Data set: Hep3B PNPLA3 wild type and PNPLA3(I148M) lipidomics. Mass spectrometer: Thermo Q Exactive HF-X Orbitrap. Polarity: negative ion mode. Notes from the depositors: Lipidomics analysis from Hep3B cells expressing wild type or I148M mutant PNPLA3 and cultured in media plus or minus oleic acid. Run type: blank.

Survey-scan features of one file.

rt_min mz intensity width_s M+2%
3.66 224.9988 7.9e3 131 -
3.67 343.2128 6.9e3 56 -
3.67 327.2178 6.4e3 21 -
3.67 813.5983 6.2e3 13 -
3.72 389.1195 7.0e3 19 -
3.74 287.2229 6.9e3 25 -
3.74 436.9494 6.8e3 10 -
3.77 225.1130 7.4e3 51 -
3.77 572.9240 7.3e3 26 -
3.78 356.9237 6.9e3 104 -
3.78 273.0981 6.7e3 28 -
3.78 231.1236 6.4e3 10 -
3.80 761.6056 6.7e3 24 -
3.82 214.4904 1.7e4 37 -
3.82 404.9294 7.2e3 28 -
3.86 229.9056 8.6e3 56 -
3.86 217.1123 8.5e3 63 -
3.86 640.8426 6.6e3 30 -
3.86 350.0856 6.5e3 38 -
3.90 259.1187 7.6e3 9 -
3.90 231.0873 6.3e3 12 -
3.91 214.4944 1.4e4 7 -
3.93 286.9510 7.9e3 152 -
3.94 343.9952 7.1e3 30 -
3.94 302.8300 6.4e3 35 -
3.96 754.8265 7.3e3 12 -
3.97 355.1583 7.6e3 41 -
4.00 692.8560 8.3e3 49 -
4.02 241.1444 7.3e3 52 -
4.02 239.9029 6.9e3 9 -
4.04 604.8727 8.3e3 68 -
4.04 404.9296 7.9e3 10 -
4.05 680.8228 6.7e3 19 -
4.05 295.2280 6.7e3 18 -
4.07 473.2827 1.2e4 24 -
4.07 414.8895 8.0e3 32 -
4.08 229.9056 7.6e3 9 -
4.08 203.0921 6.2e3 52 -
4.10 499.1564 6.8e3 14 -
4.16 273.0982 7.6e3 17 -
4.16 245.1393 7.0e3 23 -
4.18 420.9060 7.2e3 24 -
4.18 239.9030 6.8e3 11 -
4.19 255.2329 8.5e3 45 -
4.21 246.0927 8.5e3 37 -
4.21 488.8937 8.5e3 42 -
4.21 297.1621 7.4e3 27 -
4.23 213.0766 7.9e3 81 -
4.24 341.1961 6.8e3 9 -
4.27 378.9847 8.1e3 106 -
4.27 540.9060 8.0e3 43 -
4.27 285.1708 7.0e3 37 -
4.29 464.8786 6.8e3 17 -
4.31 213.9105 6.6e3 30 -
4.31 231.0873 6.5e3 24 -
4.31 309.1728 6.3e3 33 -
4.31 302.8287 6.2e3 19 -
4.32 299.1865 7.5e3 82 -
4.32 250.9814 6.6e3 14 -
4.35 343.9951 7.0e3 17 -
4.35 244.0015 6.5e3 17 -
4.39 371.1533 6.2e3 13 -
4.40 316.1276 6.8e3 12 -
4.42 239.9030 6.3e3 7 -
4.43 214.4935 1.7e4 25 -
4.43 692.8566 8.4e3 22 -
4.43 436.9490 7.1e3 34 -
4.45 680.8232 6.3e3 10 -
4.46 332.9221 8.1e3 24 -
4.48 585.3441 7.5e3 10 -
4.49 287.2230 6.3e3 34 -
4.51 327.2178 8.7e3 20 -
4.51 204.9400 6.8e3 20 -
4.51 217.0716 6.4e3 30 -
4.51 696.8635 6.3e3 13 -
4.53 315.1159 9.4e3 41 -
4.53 235.9327 8.0e3 6 -
4.54 472.9179 7.5e3 37 -
4.54 271.1554 7.1e3 8 -
4.54 343.9953 7.0e3 19 -
4.54 634.8262 6.8e3 22 -
4.56 243.4961 1.1e4 27 -
4.56 315.1814 7.9e3 12 -
4.56 414.8893 7.6e3 19 -
4.56 229.9370 6.6e3 16 -
4.57 295.2278 7.4e3 36 -
4.57 203.0919 7.0e3 15 -
4.59 272.8609 8.5e3 34 -
4.59 673.3234 6.5e3 16 -
4.64 313.1649 1.0e4 52 -
4.64 656.8855 7.6e3 20 -
4.64 273.1347 7.3e3 16 -
4.65 255.1602 7.8e3 7 -
4.67 439.4159 6.9e3 6 -
4.67 297.1622 6.8e3 8 -
4.68 214.4921 1.9e4 11 -
4.70 255.2330 7.1e3 15 -
4.71 404.9296 8.5e3 11 -
4.71 274.0881 6.8e3 11 -
4.73 670.8640 8.4e3 15 -
4.74 761.6045 1.2e4 47 -
4.76 628.8749 1.0e4 34 -
4.76 261.0991 9.5e3 61 -
4.76 378.9846 8.5e3 24 -
4.76 327.1807 7.7e3 15 -
4.76 217.1123 7.1e3 8 -
4.78 299.1865 9.9e3 18 -
4.78 217.1073 7.2e3 19 -
4.78 341.1962 7.0e3 13 -
4.79 598.8551 8.2e3 19 -
4.79 466.9001 7.3e3 57 -
4.81 566.9056 9.4e3 76 -
4.81 332.9220 8.8e3 20 -
4.81 389.1195 8.2e3 29 -
4.82 468.8965 1.2e4 21 -
4.82 245.1393 1.0e4 36 -
4.82 224.8032 9.9e3 5 -
4.82 472.9182 7.2e3 12 -
4.84 712.8398 1.0e4 8 -
4.84 718.8560 8.1e3 25 -
4.84 273.0983 7.4e3 38 -
4.84 327.2542 6.3e3 14 -
4.85 214.4946 2.2e4 13 -
4.85 673.3224 1.1e4 8 -
4.85 692.8560 1.1e4 16 -
4.85 316.1280 6.7e3 9 -
4.87 302.8296 1.1e4 31 -
4.87 290.9423 9.9e3 31 -
4.87 221.0817 9.4e3 46 -
4.87 371.1533 7.5e3 13 -
4.90 202.9285 9.8e3 12 -
4.92 540.9058 8.8e3 26 -
4.92 229.9370 7.2e3 5 -
4.93 504.9367 8.4e3 39 -
4.93 356.9239 6.8e3 17 -
4.96 286.0268 6.7e3 10 -
4.98 534.8876 1.3e4 34 -
4.98 263.0650 1.0e4 83 -
4.98 315.1157 9.7e3 9 -
4.98 779.5307 8.5e3 7 -
4.98 327.1806 8.1e3 12 -
4.98 285.1710 7.7e3 15 -
4.98 299.2227 6.3e3 5 -
4.99 225.1130 7.3e3 48 -
4.99 309.1726 6.3e3 7 -
5.01 656.8864 1.1e4 9 -
5.02 602.8753 1.1e4 52 -
5.02 255.2327 8.7e3 6 -
5.02 213.0765 7.9e3 10 -
5.04 502.0267 7.9e3 8 -
5.04 271.1551 6.9e3 17 -
5.06 566.9052 9.5e3 14 -
5.07 203.0921 9.0e3 10 -
5.07 724.8736 8.9e3 12 -
5.07 295.2278 8.2e3 26 -
5.07 224.9988 7.9e3 9 -
5.07 670.8636 6.5e3 9 -
5.07 239.9028 6.3e3 10 -
5.09 214.4918 2.2e4 17 -
5.09 371.1532 7.9e3 15 -
5.12 540.9056 1.1e4 25 -
5.12 404.9292 8.8e3 20 -
5.12 754.8281 8.4e3 8 -
5.12 702.8138 8.3e3 11 -
5.13 313.1648 1.1e4 22 -
5.13 272.8990 9.8e3 14 -
5.13 204.9400 8.2e3 10 -
5.13 227.9817 7.6e3 53 -
5.15 411.3847 7.1e3 17 -
5.17 226.9110 9.3e3 45 -
5.17 466.8996 7.9e3 7 -
5.18 650.8685 1.7e4 12 -
5.18 692.8553 9.4e3 4 -
5.18 204.1138 7.7e3 9 -
5.18 472.9177 7.4e3 8 -
5.18 231.0872 6.2e3 11 -
5.20 840.6223 1.3e4 9 -
5.20 332.9219 1.1e4 10 -
5.20 315.1159 9.4e3 12 -
5.21 294.9822 1.1e4 24 -
5.21 253.1445 7.6e3 8 -
5.23 673.3220 7.6e3 7 -
5.24 488.8937 1.3e4 7 -
5.24 420.9060 9.0e3 24 -
5.26 271.1552 9.2e3 8 -
5.26 765.6109 7.7e3 7 -
5.26 373.0503 7.3e3 11 -
5.26 236.1417 6.6e3 9 -
5.27 598.8545 1.1e4 28 -
5.27 224.9989 1.0e4 12 -
5.27 327.1803 8.5e3 25 -
5.27 230.9555 7.9e3 15 -
5.29 257.1393 1.1e4 51 -
5.29 235.9326 1.0e4 50 -
5.29 231.1236 7.3e3 19 -
5.29 229.9372 6.6e3 7 -
5.31 355.1584 1.1e4 66 -
5.31 608.8937 6.8e3 11 -
5.31 640.8425 6.2e3 6 -
5.32 285.9083 1.1e4 16 -
